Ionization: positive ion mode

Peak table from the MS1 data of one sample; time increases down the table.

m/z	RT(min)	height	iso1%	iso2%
284.915	13.10	1.3e1	-	-
138.972	13.11	1.2e1	-	-
141.962	13.12	4.6e1	-	-
243.886	13.14	3.0e1	-	-
144.985	13.14	1.2e1	-	-
130.972	13.14	1.0e1	-	-
143.960	13.16	4.6e1	-	-
256.916	13.16	1.2e1	-	-
114.013	13.16	9.6e0	-	-
145.961	13.18	1.8e1	-	-
137.967	13.18	1.6e1	-	-
165.982	13.18	1.4e1	-	-
111.982	13.18	1.0e1	-	-
100.013	13.18	1.8e1	-	-
115.966	13.19	3.8e1	-	-
101.011	13.22	1.6e1	-	-
117.962	13.22	1.5e1	-	-
245.882	13.23	1.4e1	-	-
142.994	13.23	1.7e1	-	-
141.988	13.24	3.0e1	-	-
182.971	13.26	3.8e1	-	-
243.890	13.26	3.2e1	-	-
158.968	13.26	2.9e1	-	-
284.911	13.26	1.6e1	-	-
145.956	13.28	2.0e1	-	-
245.882	13.28	1.6e1	-	-
256.917	13.28	1.1e1	-	-
337.275	13.29	2.1e1	-	-
142.988	13.31	2.1e1	-	-
165.989	13.31	2.1e1	-	-
158.965	13.34	3.0e1	-	-
417.244	13.34	1.4e1	-	-
154.978	13.37	1.8e1	-	-
149.025	13.39	1.3e1	-	-
182.989	13.39	1.9e1	-	-
241.886	13.41	2.3e1	-	-
223.992	13.42	2.1e1	-	-
153.961	13.42	1.3e1	-	-
156.993	13.43	1.3e1	-	-
158.965	13.45	3.2e1	-	-
243.885	13.45	3.5e1	-	-
137.966	13.45	1.3e1	-	-
186.976	13.46	3.0e1	-	-
101.007	13.47	1.2e1	-	-
457.246	13.47	1.0e1	-	-
186.982	13.48	3.0e1	-	-
284.911	13.48	1.6e1	-	-
284.918	13.50	1.9e1	-	-
417.237	13.50	1.0e1	-	-
117.962	13.51	1.5e1	-	-
143.959	13.52	4.8e1	-	-
243.887	13.52	3.5e1	-	-
137.966	13.52	1.3e1	-	-
154.970	13.53	1.7e1	-	-
158.960	13.54	2.1e1	-	-
182.966	13.55	2.7e1	-	-
110.019	13.56	3.1e1	-	-
223.989	13.56	2.6e1	-	-
313.905	13.56	1.4e1	-	-
101.508	13.56	1.2e1	-	-
578.201	13.56	1.0e1	-	-
506.259	13.56	1.4e1	-	-
137.970	13.57	1.2e1	-	-
186.979	13.58	3.1e1	-	-
101.070	13.58	1.5e1	-	-
165.989	13.59	1.9e1	-	-
270.096	13.60	1.8e1	-	-
639.127	13.60	1.1e1	-	-
539.189	13.61	4.4e1	-	-
270.100	13.61	2.9e1	-	-
158.962	13.61	1.8e1	-	-
537.197	13.61	1.7e1	-	-
138.983	13.61	1.4e1	-	-
271.100	13.61	1.2e1	-	-
312.261	13.62	4.9e1	-	-
290.606	13.62	1.9e1	-	-
291.609	13.62	1.1e1	-	-
539.197	13.64	4.2e1	-	-
182.970	13.65	3.1e1	-	-
142.990	13.65	2.3e1	-	-
340.355	13.67	2.6e1	-	-
101.068	13.67	1.6e1	-	-
186.980	13.68	3.0e1	-	-
145.955	13.68	2.0e1	-	-
540.192	13.68	1.3e1	-	-
114.015	13.68	1.0e1	-	-
290.609	13.69	1.9e1	-	-
115.969	13.70	2.9e1	-	-
245.884	13.70	1.6e1	-	-
117.958	13.71	1.0e1	-	-
302.975	13.72	2.3e1	-	-
110.017	13.74	2.0e1	-	-
101.008	13.74	1.0e1	-	-
113.966	13.75	3.3e1	-	-
182.963	13.75	2.9e1	-	-
293.893	13.75	9.6e0	-	-
140.993	13.76	3.8e1	-	-
795.537	13.76	1.0e1	-	-
340.360	13.77	2.1e1	-	-
100.012	13.77	1.7e1	-	-
